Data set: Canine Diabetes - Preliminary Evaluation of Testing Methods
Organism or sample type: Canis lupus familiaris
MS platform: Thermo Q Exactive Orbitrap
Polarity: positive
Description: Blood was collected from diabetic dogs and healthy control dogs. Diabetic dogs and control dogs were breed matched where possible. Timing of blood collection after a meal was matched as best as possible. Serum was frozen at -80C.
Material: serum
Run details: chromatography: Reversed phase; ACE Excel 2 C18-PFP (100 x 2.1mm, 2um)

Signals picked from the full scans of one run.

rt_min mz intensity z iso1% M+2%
1.50 159.0762 3.2e5 - - -
1.50 178.0859 3.0e5 1 9 -
1.50 159.0084 1.8e5 - - -
1.50 131.0338 1.9e5 - - -
1.50 119.0160 1.8e5 - - -
1.51 186.0870 2.9e5 - - -
1.51 162.0071 2.8e5 - - -
1.51 202.1070 1.7e5 - - -
1.52 296.0844 1.0e6 - - -
1.52 569.1806 6.2e5 - - -
1.52 112.0869 2.0e5 - - -
1.53 124.0505 6.9e5 1 5 -
1.53 100.0328 3.9e5 - - -
1.53 413.1632 2.4e5 - - -
1.53 293.0762 1.8e5 2 25 -
1.53 83.0604 1.1e6 1 7 -
1.54 108.5363 2.0e5 - - -
1.54 358.0549 3.0e5 1 14 -
1.54 517.1884 2.6e5 1 20 -
1.55 217.1291 2.6e5 - - -
1.55 112.0505 1.1e6 1 5 -
1.55 124.0630 5.8e5 1 7 -
1.56 169.0605 7.7e5 1 8 -
1.57 149.0814 2.8e5 - - -
1.58 158.1174 1.3e6 1 9 -
1.59 128.0818 2.5e5 - - -
1.59 167.0925 4.8e5 1 8 -
1.60 174.1122 1.9e5 - - -
1.62 86.0965 2.4e5 - - -
1.62 131.0338 2.1e5 - - -
1.62 111.0917 2.9e5 - - -
1.63 171.0761 3.8e5 1 8 -
1.64 97.0284 4.0e5 - - -
1.65 118.0499 2.4e5 - - -
1.65 83.0216 2.1e5 - - -
1.66 155.0813 6.7e5 1 8 -
1.66 130.0862 2.3e5 - - -
1.68 146.1173 2.7e5 1 8 -
1.68 125.0319 1.7e5 - - -
1.69 150.0581 8.0e5 1 6 5
1.69 103.0501 2.7e5 - - -
1.70 172.0399 4.0e5 1 9 -
1.70 162.0758 1.2e6 1 6 -
1.70 130.0337 2.4e5 - - -
1.70 176.1278 2.2e5 - - -
1.70 184.0577 1.8e5 - - -
1.71 120.0655 2.4e5 - - -
1.72 157.9736 2.1e5 - - -
1.72 115.0502 3.6e5 - - -
1.76 148.0965 1.3e6 1 7 -
1.76 231.0834 2.0e5 - - -
1.76 208.0634 6.5e5 - - -
1.76 84.0443 4.9e5 - - -
1.76 120.5363 4.1e5 - - -
1.76 146.0416 3.0e5 - - -
1.76 125.5285 3.0e5 - - -
1.76 132.0309 2.8e5 - - -
1.77 111.5311 5.2e5 - - -
1.77 229.9741 5.1e5 1 7 5
1.77 190.0819 3.1e5 - - -
1.77 214.0018 3.1e5 - - -
1.77 178.5415 2.9e5 - - -
1.77 230.0452 2.8e5 - - -
1.77 114.0206 2.6e5 - - -
1.77 135.0357 2.3e5 - - -
1.77 259.0918 6.8e5 1 12 10
1.77 123.0259 5.4e5 - - -
1.77 143.5390 6.4e5 - - -
1.77 109.0284 5.0e5 - - -
1.77 100.0231 4.9e5 - - -
1.77 270.9997 3.2e5 1 10 -
1.78 232.0123 3.4e5 - - -
1.79 204.0974 5.3e5 - - -
1.79 142.0975 1.7e5 - - -
1.79 145.1333 3.3e5 1 8 -
1.81 128.0819 1.9e5 - - -
1.81 200.0913 1.2e6 1 10 -
1.83 129.0547 2.7e5 - - -
1.84 138.0524 6.9e5 1 5 -
1.84 115.0284 5.9e5 - - -
1.84 130.0861 5.4e5 1 7 -
1.84 177.1230 3.6e5 1 8 -
1.85 168.0652 1.0e6 1 9 -
1.85 150.0542 1.9e5 - - -
1.86 129.0181 2.4e5 - - -
1.87 145.5126 2.1e5 - - -
1.87 210.0604 2.6e5 - - -
1.88 147.0761 2.4e5 - - -
1.88 99.0033 2.5e5 - - -
1.88 125.0025 1.9e5 - - -
1.88 247.1282 1.9e5 - - -
1.88 121.0719 1.9e5 - - -
1.90 203.1750 3.0e5 1 11 -
1.90 115.0501 2.6e5 - - -
1.93 175.1074 2.5e5 - - -
1.96 109.0760 4.7e5 1 7 -
1.96 273.0837 3.3e5 - - -
1.96 177.0630 2.1e5 - - -
1.96 138.0428 4.6e5 - - -
1.96 175.0014 2.6e5 - - -
1.98 121.0284 1.3e6 - - -
1.98 152.0704 5.9e5 1 8 -
1.98 115.0066 4.9e5 1 7 -
1.98 205.0016 2.2e5 - - -
1.98 131.0177 1.0e6 - - -
1.98 182.0122 1.8e5 - - -
1.99 125.0209 1.3e6 1 6 -
1.99 197.9844 1.2e6 1 7 -
1.99 100.5151 8.5e5 - - -
1.99 186.9910 6.3e5 - - -
1.99 147.0026 2.6e5 - - -
1.99 112.0231 5.9e5 - - -
1.99 110.0220 1.8e5 - - -
2.02 131.0814 1.1e6 1 5 -
2.04 153.0632 2.3e5 - - -
2.06 157.0969 2.2e5 - - -
2.07 177.0866 1.8e5 - - -
2.08 101.5229 4.4e5 - - -
2.08 97.9913 2.4e5 - - -
2.08 144.5411 7.5e5 - - -
2.08 149.0183 6.8e5 1 4 -
2.08 207.0172 6.7e5 - - -
2.08 263.0207 2.9e5 - - -
2.08 193.0285 2.6e5 - - -
2.08 188.0914 2.5e5 1 11 -
2.08 184.0278 2.5e5 - - -
2.08 99.0203 2.0e5 - - -
2.08 176.0515 9.2e5 2 14 -
2.08 110.5283 8.9e5 - - -
2.08 124.0281 7.7e5 - - -
2.08 293.0537 3.9e5 1 11 -
2.08 133.5349 3.2e5 - - -
2.08 167.0291 2.1e5 - - -
2.08 166.0173 2.0e5 - - -
2.09 124.0505 6.5e5 1 6 -
2.09 247.0483 4.5e5 - - -
2.09 537.1909 4.3e5 1 22 -
2.09 184.9923 2.2e5 - - -
2.09 233.0595 2.1e5 - - -
2.09 135.5360 2.0e5 - - -
2.09 280.0897 7.6e5 1 13 -
2.09 161.0118 2.1e5 - - -
2.09 195.0241 1.8e5 - - -
2.09 130.0862 3.0e5 - - -
2.11 485.1985 5.7e5 1 25 -
2.12 134.9867 2.2e5 - - -
2.12 455.1879 5.4e5 1 24 -
2.12 182.0300 4.1e5 - - -
2.12 134.0266 2.8e5 - - -
2.13 138.0524 6.1e5 - - -
2.13 477.1693 5.6e5 1 31 -
2.13 70.0126 1.0e6 - - -
2.14 224.1026 3.7e5 - - -
2.14 142.0856 8.0e5 - - -
2.14 135.9453 2.6e5 - - -
2.14 244.1110 2.9e5 - - -
2.15 203.1384 9.0e5 - - -
2.15 75.0311 2.5e5 - - -
2.16 263.1957 8.7e5 - - -
2.16 87.0934 3.1e5 - - -
2.16 79.5195 2.7e5 - - -
2.16 234.0645 1.9e5 - - -
2.16 74.0234 1.8e5 - - -
2.16 247.1648 3.3e5 - - -
2.16 159.0279 2.2e5 - - -
2.16 216.0537 8.1e5 - - -
2.16 115.0750 4.7e5 - - -
2.16 347.1480 3.4e5 - - -
2.16 135.1090 2.2e5 - - -
2.16 141.0908 2.2e5 - - -
2.16 285.1782 2.2e5 - - -
2.17 75.0312 2.7e5 - - -
2.17 225.1201 3.0e5 - - -
2.17 176.0909 2.3e5 - - -
2.17 169.0335 3.7e5 - - -
2.17 176.0657 4.9e5 - - -
2.17 139.9631 4.4e5 - - -
2.17 432.2369 3.0e5 - - -
2.17 232.0262 2.9e5 - - -
2.17 126.9896 1.9e5 - - -
2.18 83.0603 1.0e6 - - -
2.18 228.1449 2.7e5 - - -
2.18 98.0599 2.1e5 - - -
2.18 70.0126 1.1e6 - - -
2.18 132.2598 8.6e5 - - -
2.18 131.9417 7.1e5 - - -
2.18 115.0504 7.1e5 - - -
2.18 75.0312 1.9e5 - - -
2.19 154.0469 1.1e6 - - -
2.19 81.5206 8.8e5 - - -
2.19 132.2627 6.4e5 - - -
2.19 90.0548 5.5e5 - - -
2.19 242.0811 2.4e5 - - -
2.19 263.1594 2.2e5 - - -
2.20 115.0279 2.0e5 - - -
2.20 83.0603 9.7e5 - - -
2.21 110.0088 1.9e5 - - -
2.22 100.0392 2.0e5 - - -
2.22 222.0950 2.0e5 - - -
2.22 186.1124 2.6e5 - - -
2.23 221.0915 3.2e5 - - -
2.23 127.0754 1.9e5 - - -
2.24 129.0549 1.8e5 - - -
2.24 117.5178 8.7e5 - - -
2.24 129.0259 5.0e5 - - -
2.25 120.0202 8.3e5 - - -
2.25 108.5125 8.2e5 - - -
2.25 174.9911 3.5e5 - - -
2.25 202.9853 2.6e5 - - -
2.25 213.9789 1.9e5 - - -
2.25 119.0896 1.9e5 - - -
2.25 119.0337 4.3e5 - - -
2.26 244.0922 8.5e5 1 11 -
2.26 141.0155 2.4e5 - - -
2.26 266.0740 4.1e5 - - -
2.26 151.5308 2.6e5 - - -
2.26 105.0367 1.9e5 - - -
2.27 140.0229 1.3e6 1 2 4
2.27 131.0177 2.7e5 - - -
2.27 261.0275 4.4e5 1 8 -
2.27 183.0411 4.5e5 2 17 -
2.27 84.0808 2.4e5 - - -
2.27 113.5327 1.9e5 - - -
2.29 153.0631 2.3e5 - - -
2.29 166.0173 2.1e5 - - -
2.29 143.0813 5.4e5 - - -
2.29 262.0127 2.1e5 - - -
2.30 127.0367 5.5e5 - - -
2.30 122.5379 4.8e5 - - -
2.30 153.5464 3.7e5 - - -
2.30 119.5335 2.3e5 - - -
2.30 207.0172 1.4e6 1 6 -
2.30 149.0183 1.3e6 1 4 -
2.30 124.0279 1.3e6 - - -
2.30 247.0483 1.1e6 - - -
2.30 133.5349 9.1e5 - - -
2.30 293.0537 8.7e5 1 11 -
2.30 233.0594 6.3e5 1 10 -
2.30 145.0429 5.1e5 - - -
2.30 265.0589 4.7e5 1 8 -
2.30 263.0206 4.5e5 1 10 15
2.30 184.0278 3.9e5 1 8 -
2.30 253.0656 3.7e5 1 10 -
2.30 161.0118 3.5e5 - - -
2.30 200.0001 3.3e5 - - -
2.30 230.0330 3.1e5 - - -
2.30 143.0013 2.9e5 - - -
2.30 99.0203 2.7e5 - - -
2.30 179.0223 2.6e5 - - -
2.30 184.9922 2.2e5 - - -
2.30 190.0450 2.1e5 - - -
2.30 101.5229 1.3e6 - - -
2.30 167.0292 3.8e5 - - -
2.30 193.0285 3.0e5 - - -
2.30 202.0382 2.9e5 - - -
2.30 92.5175 2.5e5 - - -
2.30 167.0461 2.4e5 - - -
2.30 246.0054 2.2e5 - - -
2.30 97.9913 2.1e5 - - -
2.30 173.0292 1.9e5 - - -
2.31 111.0299 2.9e5 - - -
2.31 191.0397 2.0e5 1 15 -
2.33 154.0474 2.8e5 - - -
2.33 162.0757 1.8e5 - - -
2.34 169.0580 8.3e5 1 6 -
2.34 129.0657 1.4e6 1 6 -
2.34 86.0601 3.0e5 - - -
2.37 99.0032 2.7e5 - - -
2.38 120.0236 3.2e5 - - -
2.38 83.0216 2.6e5 - - -
2.38 125.0024 2.1e5 - - -
2.38 157.9734 2.1e5 - - -
2.39 100.0327 3.0e5 - - -
2.39 92.5222 2.2e5 - - -
2.40 91.0274 5.5e5 - - -
2.40 134.9864 2.3e5 - - -
2.40 160.0964 2.1e5 - - -
2.40 162.0070 1.9e5 - - -
2.40 212.1023 1.9e5 - - -
2.40 131.1182 1.8e5 - - -
2.40 203.1384 8.4e5 1 9 -
2.41 110.0087 1.9e5 - - -
2.41 85.0284 3.9e5 - - -
2.41 96.1591 6.5e5 - - -
2.41 79.5195 1.7e5 - - -
2.42 175.0219 4.7e5 - - -
2.42 140.1516 2.0e5 - - -
2.43 89.0345 2.8e5 - - -
2.43 70.0126 1.1e6 - - -
2.43 83.0603 9.5e5 - - -
2.43 127.0388 6.1e5 - - -
2.43 363.1201 2.6e5 - - -
2.44 73.0281 3.5e5 - - -
2.44 87.0934 3.2e5 - - -
2.44 234.0643 3.2e5 - - -
2.44 75.0311 7.0e5 - - -
2.44 137.1181 4.0e5 - - -
2.44 301.1423 2.9e5 - - -
2.44 160.1030 2.3e5 - - -
2.44 432.2378 6.9e5 - - -
2.44 176.0658 4.7e5 - - -
2.44 285.1780 3.2e5 - - -
2.44 216.0536 1.0e6 - - -
2.44 176.0908 2.9e5 - - -
2.45 155.0863 1.1e6 - - -
2.45 232.0262 3.9e5 - - -
2.45 263.1957 1.1e6 1 12 -
2.45 347.1479 5.3e5 - - -
2.45 135.1088 2.9e5 - - -
2.46 91.1130 8.6e5 - - -
2.46 119.0896 2.2e5 - - -
2.46 170.0565 1.8e5 - - -
2.46 213.0364 2.1e5 - - -
2.46 91.0273 5.0e5 - - -
2.47 366.6901 1.9e5 - - -
2.47 176.0906 1.9e5 - - -
2.48 89.0343 2.6e5 - - -
2.48 188.0541 8.1e5 - - -
2.48 135.1090 2.7e5 - - -
2.49 166.0719 1.3e6 - - -
2.50 131.9454 6.5e5 - - -
2.54 169.0967 2.6e5 - - -
2.54 132.2606 3.4e5 - - -
2.55 168.0759 2.1e5 - - -
2.55 245.1854 2.3e5 - - -
2.57 144.9919 1.9e5 - - -
2.57 79.5195 1.7e5 - - -
2.58 85.0284 3.7e5 - - -
2.60 157.0969 9.5e5 1 8 -
2.60 139.9820 7.6e5 - - -
2.60 130.0863 7.4e5 1 6 -
2.60 111.0916 1.9e5 - - -
2.61 158.0923 2.9e5 - - -
2.62 88.0757 2.3e5 - - -
2.63 100.0392 1.8e5 - - -
2.63 144.1017 2.4e5 1 10 -
2.64 294.1540 1.3e6 1 13 2
2.66 171.0760 1.8e5 - - -
2.68 203.0075 5.6e5 1 6 -
2.68 226.0833 5.5e5 1 8 -
2.69 181.0257 2.1e5 - - -
2.76 113.0344 2.5e5 - - -
2.82 126.0660 9.3e5 1 5 -
2.84 121.0396 6.3e5 1 6 -
2.85 161.1362 3.1e5 - - -
2.86 157.9736 2.1e5 - - -
2.87 202.1070 3.3e5 1 10 -
2.88 146.1173 2.9e5 1 10 -
2.90 160.1078 2.9e5 - - -
2.92 114.0550 7.1e5 - - -
2.92 158.1538 1.9e5 - - -
2.93 116.1070 9.2e5 1 7 -
2.94 276.1436 1.8e5 1 16 -
2.97 185.0917 6.5e5 1 9 -
3.01 151.0390 5.6e5 1 9 -
3.01 188.1277 1.1e6 1 10 -
3.06 135.9453 2.4e5 - - -
3.10 156.0653 1.9e5 - - -
3.11 143.0813 6.8e5 1 7 -
3.16 113.0596 6.3e5 1 4 -
3.17 153.0519 5.7e5 - - -
3.17 131.0702 2.5e5 - - -
3.17 199.1073 1.7e5 1 12 -
3.22 118.9425 1.1e6 - - -
3.26 171.1488 2.2e5 - - -
3.27 83.0216 3.6e5 - - -
3.29 156.0419 1.8e5 - - -
3.35 123.0439 1.0e6 1 8 -
3.35 208.0996 2.5e5 - - -
3.35 107.0487 2.4e5 1 6 -
3.35 210.0829 2.3e5 - - -
3.35 171.0745 5.4e5 - - -
3.35 266.0328 4.9e5 - - -
3.35 142.0955 3.3e5 - - -
3.35 106.9919 2.5e5 - - -
3.35 162.0071 2.2e5 - - -
3.35 119.0490 4.2e5 1 7 -
3.36 83.0604 7.7e5 - - -
3.36 220.0366 2.4e5 - - -
3.36 184.0858 6.9e5 1 9 -
3.36 97.0284 2.8e5 - - -
3.36 363.1538 1.8e5 1 23 -
3.36 147.0438 4.3e5 - - -
3.36 186.9806 2.1e5 - - -
3.38 160.0968 1.8e5 - - -
3.40 105.0032 2.6e5 - - -
3.40 134.9867 2.8e5 - - -
3.42 146.0810 2.8e5 - - -
3.44 160.1078 1.1e6 1 7 -
3.52 229.1178 1.0e6 1 11 -
3.55 186.1121 3.9e5 - - -
3.57 179.0788 3.1e5 - - -
3.60 282.1191 3.7e5 1 12 -
3.64 169.0468 2.8e5 - - -
3.64 147.0649 2.5e5 1 6 -
3.72 164.0736 7.1e5 1 6 5
3.72 147.0472 1.1e6 1 7 6
3.76 204.1339 1.3e6 1 8 -
3.77 144.0653 7.1e5 1 6 -
3.78 192.1591 3.6e5 1 11 -
